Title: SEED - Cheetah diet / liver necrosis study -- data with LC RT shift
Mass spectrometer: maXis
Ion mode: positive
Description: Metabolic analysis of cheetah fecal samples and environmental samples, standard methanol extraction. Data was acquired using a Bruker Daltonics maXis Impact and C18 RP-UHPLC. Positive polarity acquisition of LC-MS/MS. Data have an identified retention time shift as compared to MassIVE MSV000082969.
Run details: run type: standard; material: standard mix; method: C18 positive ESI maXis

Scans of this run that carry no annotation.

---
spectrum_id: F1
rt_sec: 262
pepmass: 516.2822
masses: [516.2843, 514.2794, 513.7806, 513.2690, 233.0740, 177.1143]
heights: [100, 4, 5, 7, 2, 2]

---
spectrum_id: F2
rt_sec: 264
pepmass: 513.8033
masses: [491.2615, 348.9519]
heights: [84, 100]

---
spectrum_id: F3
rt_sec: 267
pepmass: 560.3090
masses: [560.3087, 557.8069, 557.2994, 414.9534, 219.0741, 144.0772, 133.0877, 89.0598]
heights: [100, 2, 7, 1, 1, 1, 3, 2]

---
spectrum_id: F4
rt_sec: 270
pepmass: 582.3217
masses: [582.3230, 580.3206, 579.8125, 579.3170, 434.9164, 218.0996, 89.0586]
heights: [100, 4, 2, 9, 2, 2, 2]

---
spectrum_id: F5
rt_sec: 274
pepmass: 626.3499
masses: [626.3495, 624.0338, 623.0313, 622.0333, 559.0193, 542.0160, 541.0098, 540.0073, 478.9928, 477.9880, 456.9893, 455.9908, 394.9824]
heights: [25, 26, 100, 4, 4, 3, 12, 4, 4, 3, 2, 3, 2]

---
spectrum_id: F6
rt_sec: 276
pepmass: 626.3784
masses: [624.0360, 623.0320, 622.0266, 559.0175, 542.0170, 541.0052, 540.0090, 479.9888, 478.9922, 477.0038, 456.9870, 102.0669, 89.0583]
heights: [26, 100, 3, 5, 2, 11, 2, 3, 3, 3, 2, 2, 2]

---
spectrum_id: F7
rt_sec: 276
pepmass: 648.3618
masses: [648.3639, 645.8603, 622.0233, 133.0880]
heights: [100, 4, 5, 5]

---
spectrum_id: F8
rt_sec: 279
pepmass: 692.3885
masses: [692.3864, 689.3878, 622.0201, 133.0834]
heights: [100, 5, 4, 9]

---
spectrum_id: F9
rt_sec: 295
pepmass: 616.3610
masses: [558.0146, 557.9583, 540.0071, 477.9899, 475.9956, 457.9826, 455.9790, 415.9746, 413.9816, 393.9767, 373.9754, 353.9511, 274.9319, 267.9424, 231.8934, 177.1109, 124.0820, 89.0600]
heights: [38, 9, 100, 60, 22, 11, 17, 15, 17, 32, 8, 8, 13, 10, 9, 10, 9, 10]

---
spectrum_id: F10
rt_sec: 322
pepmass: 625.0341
masses: [623.0328, 622.0286, 558.0180, 540.0058, 477.9901, 475.9938, 455.9868, 393.9707, 133.0865]
heights: [19, 100, 4, 11, 5, 3, 2, 3, 3]

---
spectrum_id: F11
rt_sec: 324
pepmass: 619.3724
masses: [558.0191, 541.0078, 540.0074, 477.9907, 475.9933, 457.9827, 455.9884, 415.9731, 413.9772, 393.9706, 353.9544, 351.9607, 331.9524, 291.9407, 289.9424, 287.9509, 269.9370, 125.9906]
heights: [30, 9, 100, 39, 25, 8, 18, 16, 15, 22, 5, 8, 12, 4, 6, 5, 4, 5]

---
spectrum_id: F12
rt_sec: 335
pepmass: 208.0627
masses: [184.1125, 149.0600, 84.9602, 76.9284, 70.9804]
heights: [100, 28, 51, 25, 54]

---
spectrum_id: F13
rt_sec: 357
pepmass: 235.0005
masses: [213.1106, 212.1077, 204.0615, 190.0487, 185.1183, 184.1133, 168.9246, 121.0153, 116.0017, 103.0088, 84.9954]
heights: [18, 100, 23, 17, 14, 88, 9, 13, 11, 14, 12]

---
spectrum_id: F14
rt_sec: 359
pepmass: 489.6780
masses: [489.6772, 388.1078, 370.0976, 343.1203, 342.1173, 334.1093, 333.1122, 329.1042, 328.1016, 319.0974, 316.0859, 315.0880, 314.0864, 305.0818, 276.0916, 269.0998, 268.0974, 258.0800]
heights: [7, 10, 4, 13, 100, 7, 55, 6, 53, 24, 5, 3, 30, 10, 3, 7, 47, 4]

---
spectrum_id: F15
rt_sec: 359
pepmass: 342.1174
masses: [342.1162, 334.0976, 333.1101, 328.1013, 319.0961, 316.0850, 314.0876, 305.0786, 298.0777, 294.1016, 280.0667, 276.0899, 269.1007, 268.0969, 258.0821, 240.0707, 212.1080, 184.1111]
heights: [8, 8, 6, 11, 7, 12, 11, 3, 11, 7, 7, 9, 19, 100, 7, 5, 8, 3]

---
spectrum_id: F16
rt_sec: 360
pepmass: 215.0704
masses: [213.1102, 212.1074, 196.1099, 185.1149, 184.1120, 184.0752, 182.0989, 156.0802, 149.9404, 121.0164, 103.0075, 84.9970, 84.9605, 56.9675]
heights: [9, 85, 3, 12, 100, 3, 3, 5, 3, 3, 5, 5, 2, 2]

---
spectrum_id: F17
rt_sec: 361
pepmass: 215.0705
masses: [213.1110, 212.1067, 196.1122, 185.1171, 185.0779, 184.1115, 156.0828, 131.9310, 121.0180, 103.0063, 97.9907, 90.9042, 84.9962, 84.9608, 82.9800, 74.9334]
heights: [16, 79, 4, 8, 2, 100, 8, 5, 3, 7, 3, 3, 8, 3, 4, 3]

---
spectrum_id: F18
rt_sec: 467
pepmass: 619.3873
masses: [558.0182, 541.0023, 540.0063, 477.9899, 475.9946, 457.9851, 455.9889, 415.9727, 413.9745, 395.9694, 393.9719, 391.9749, 353.9538, 351.9621, 349.9607, 331.9515, 290.9312, 289.9412]
heights: [35, 7, 100, 32, 21, 8, 20, 15, 10, 6, 19, 4, 4, 7, 5, 7, 4, 7]

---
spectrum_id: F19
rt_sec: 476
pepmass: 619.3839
masses: [558.0174, 541.0050, 540.0069, 477.9906, 475.9999, 457.9826, 455.9851, 415.9735, 413.9781, 393.9711, 373.9654, 352.9453, 351.9613, 333.9505, 331.9528, 290.9269, 289.9470, 287.9469]
heights: [27, 10, 100, 39, 22, 7, 17, 9, 17, 21, 5, 5, 9, 6, 8, 5, 7, 5]

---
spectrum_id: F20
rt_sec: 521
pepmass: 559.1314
masses: [559.1316, 358.0680, 357.0684, 356.0730, 355.0697, 301.0551, 299.0667, 287.0072, 285.0183, 283.0567, 281.0481, 227.0401, 226.0458, 225.0572, 223.0667, 207.0340, 197.0793, 123.0420]
heights: [100, 2, 4, 2, 2, 2, 2, 2, 1, 2, 1, 2, 2, 3, 3, 2, 1, 1]

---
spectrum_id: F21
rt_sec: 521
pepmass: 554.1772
masses: [552.6302, 551.6329, 550.6327, 371.0990, 357.0689, 356.0708, 355.0688, 300.0632, 299.0610, 286.0092, 285.0114, 282.0506, 281.0515, 266.9976, 225.0415, 224.0640, 223.0644, 73.0475]
heights: [16, 100, 32, 17, 24, 38, 93, 16, 54, 15, 41, 13, 37, 16, 43, 20, 80, 13]

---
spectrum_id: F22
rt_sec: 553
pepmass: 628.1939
masses: [429.0908, 371.1008, 360.0285, 359.0312, 357.0703, 356.0730, 355.0705, 341.0203, 300.0659, 299.0627, 286.0102, 285.0099, 281.0528, 266.9989, 225.0439, 224.0641, 223.0646, 73.0478]
heights: [11, 17, 10, 20, 20, 36, 100, 10, 16, 36, 10, 34, 27, 19, 19, 13, 60, 10]

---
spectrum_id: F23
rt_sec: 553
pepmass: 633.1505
masses: [633.1505, 361.0254, 359.0632, 358.0671, 357.0684, 356.0707, 355.0706, 343.0135, 301.0632, 300.0622, 299.0615, 287.0063, 285.0112, 283.0551, 266.9991, 225.0582, 223.0642, 167.0556]
heights: [100, 1, 1, 2, 6, 2, 5, 1, 2, 1, 2, 1, 2, 1, 1, 2, 3, 1]

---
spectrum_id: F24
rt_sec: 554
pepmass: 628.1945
masses: [625.3861, 429.0915, 372.0998, 371.1013, 359.0318, 357.0668, 356.0707, 355.0707, 341.0182, 300.0639, 299.0626, 286.0083, 285.0102, 281.0504, 267.0012, 225.0423, 223.0635, 207.0350]
heights: [9, 9, 15, 16, 25, 32, 48, 100, 10, 10, 50, 10, 29, 23, 20, 19, 53, 10]

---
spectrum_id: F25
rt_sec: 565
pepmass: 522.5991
masses: [522.6006, 507.4132, 373.2382, 298.3484, 281.0487, 270.3150, 225.0417, 184.8933]
heights: [100, 3, 2, 5, 4, 3, 7, 4]

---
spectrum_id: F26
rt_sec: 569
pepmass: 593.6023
masses: [593.6047, 337.2428, 328.3428, 327.3351, 320.2170, 319.2424, 311.3135, 310.3130, 309.3253, 282.2791, 184.8886, 80.9495]
heights: [7, 6, 8, 29, 7, 7, 23, 100, 17, 19, 5, 6]

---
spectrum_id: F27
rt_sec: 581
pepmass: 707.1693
masses: [707.1688, 432.0884, 361.0282, 360.0250, 359.0288, 357.0722, 356.0700, 355.0723, 343.0141, 301.0610, 300.0640, 299.0620, 287.0083, 281.0504, 227.0421, 225.0615, 224.0637, 223.0621]
heights: [100, 1, 1, 1, 1, 3, 2, 2, 1, 1, 1, 2, 1, 1, 1, 1, 1, 2]

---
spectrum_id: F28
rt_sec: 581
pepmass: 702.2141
masses: [430.0893, 429.0885, 371.1017, 360.0295, 359.0281, 357.0670, 356.0702, 355.0703, 342.0179, 341.0176, 300.0597, 299.0636, 285.0093, 281.0522, 267.0012, 225.0428, 224.0636, 223.0634]
heights: [12, 23, 28, 12, 34, 17, 34, 100, 11, 11, 13, 40, 23, 16, 11, 13, 11, 42]

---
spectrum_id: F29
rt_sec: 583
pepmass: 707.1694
masses: [707.1694, 373.0993, 371.1011, 361.0302, 360.0326, 358.0733, 357.0688, 356.0717, 355.0700, 342.0187, 341.0269, 301.0628, 300.0601, 299.0640, 286.0125, 225.0665, 223.0649, 184.8887]
heights: [100, 1, 1, 2, 1, 1, 3, 2, 3, 1, 1, 1, 1, 2, 1, 1, 1, 1]

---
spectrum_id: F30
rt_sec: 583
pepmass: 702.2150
masses: [429.0871, 372.0999, 371.1016, 360.0342, 359.0284, 357.0701, 356.0686, 355.0704, 341.0168, 300.0632, 299.0598, 297.0854, 285.0091, 281.0550, 266.9960, 225.0437, 223.0643, 207.0346]
heights: [32, 12, 37, 21, 52, 15, 43, 100, 21, 12, 23, 18, 21, 18, 13, 14, 34, 10]

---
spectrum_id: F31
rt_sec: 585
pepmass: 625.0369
masses: [623.0319, 622.0292, 558.0182, 540.0062, 477.9888, 475.9940, 455.9874, 393.9689]
heights: [19, 100, 3, 11, 5, 3, 3, 3]

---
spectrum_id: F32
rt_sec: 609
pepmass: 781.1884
masses: [781.1876, 431.0854, 430.0882, 373.0967, 372.1096, 361.0304, 359.0282, 358.0721, 357.0714, 356.0701, 355.0689, 343.0123, 301.0561, 299.0644, 285.0078, 283.0529, 281.0513, 223.0654]
heights: [100, 2, 2, 4, 2, 3, 3, 2, 8, 7, 6, 2, 3, 5, 2, 2, 2, 2]

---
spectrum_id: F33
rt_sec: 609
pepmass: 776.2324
masses: [445.1214, 430.0892, 429.0908, 372.0999, 371.1011, 360.0287, 359.0270, 357.0719, 356.0695, 355.0703, 341.0173, 300.0632, 299.0628, 285.0090, 281.0500, 225.0416, 223.0640, 149.0452]
heights: [11, 17, 30, 15, 39, 13, 32, 29, 35, 100, 16, 12, 43, 21, 20, 10, 26, 12]

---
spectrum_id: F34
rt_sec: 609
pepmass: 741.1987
masses: [433.2949, 415.0378, 360.0274, 359.0296, 355.0694, 344.9750, 342.0200, 341.0171, 301.0587, 300.0622, 299.0623, 281.0528, 239.0934, 225.0451, 221.0858, 167.0555, 149.0449, 147.0660]
heights: [16, 33, 18, 53, 31, 14, 14, 28, 18, 23, 100, 57, 28, 17, 26, 29, 26, 23]

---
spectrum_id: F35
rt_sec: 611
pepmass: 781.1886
masses: [781.1907, 779.5157, 372.1013, 371.1007, 360.0259, 358.0671, 357.0676, 356.0736, 355.0694, 343.0154, 342.0178, 300.0563, 287.0031, 285.0103, 284.8130, 267.0100, 225.0436, 223.0632]
heights: [100, 3, 3, 4, 6, 2, 10, 9, 9, 2, 3, 2, 3, 4, 3, 3, 2, 5]

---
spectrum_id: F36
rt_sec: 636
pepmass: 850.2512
masses: [431.0878, 430.0907, 429.0880, 373.0892, 372.0988, 371.1006, 360.0284, 359.0292, 357.0704, 356.0702, 355.0704, 341.0194, 300.0637, 299.0613, 297.0798, 285.0109, 281.0519, 223.0634]
heights: [9, 12, 21, 9, 11, 39, 13, 23, 22, 35, 100, 12, 9, 25, 10, 12, 14, 20]

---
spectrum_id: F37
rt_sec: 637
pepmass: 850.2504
masses: [445.1189, 430.0913, 429.0920, 372.1047, 371.1009, 359.0302, 357.0692, 356.0700, 355.0706, 341.0188, 300.0606, 299.0609, 297.0858, 285.0097, 281.0524, 225.0428, 223.0641, 149.0451]
heights: [9, 8, 21, 11, 34, 23, 18, 37, 100, 12, 8, 27, 7, 11, 14, 6, 16, 7]

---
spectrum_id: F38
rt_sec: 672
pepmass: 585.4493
masses: [585.4466, 583.3704, 583.2717, 582.9024, 582.3674, 529.3866, 323.1465, 311.1455, 267.1219, 265.0958, 255.1231, 184.8907, 181.0865, 165.0914, 137.0573, 123.0389, 115.9658]
heights: [100, 6, 5, 3, 5, 7, 4, 4, 4, 3, 3, 3, 10, 4, 5, 6, 4]

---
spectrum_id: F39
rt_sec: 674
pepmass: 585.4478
masses: [585.4473, 583.3965, 582.3800, 582.3455, 529.3890, 265.1074, 225.0746, 223.0887, 211.0902, 209.0774, 195.1006, 190.9019, 167.0581, 137.0554, 123.0418, 115.9669]
heights: [100, 19, 13, 8, 9, 9, 11, 8, 10, 16, 8, 18, 9, 18, 11, 9]

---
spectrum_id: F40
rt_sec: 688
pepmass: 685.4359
masses: [685.4349]
heights: [100]

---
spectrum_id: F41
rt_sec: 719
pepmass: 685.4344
masses: [685.4365, 237.1104, 226.9517, 209.0780, 197.0785, 183.0662, 181.0851]
heights: [100, 9, 12, 6, 7, 5, 7]

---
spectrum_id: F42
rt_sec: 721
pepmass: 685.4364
masses: [685.4365, 683.4346, 335.1546, 295.1595, 281.1335, 226.9499, 216.9221, 197.0811, 184.8869, 181.0821, 161.0198, 137.0548, 132.9892, 123.0428]
heights: [100, 10, 4, 4, 5, 7, 6, 6, 8, 7, 4, 6, 6, 15]
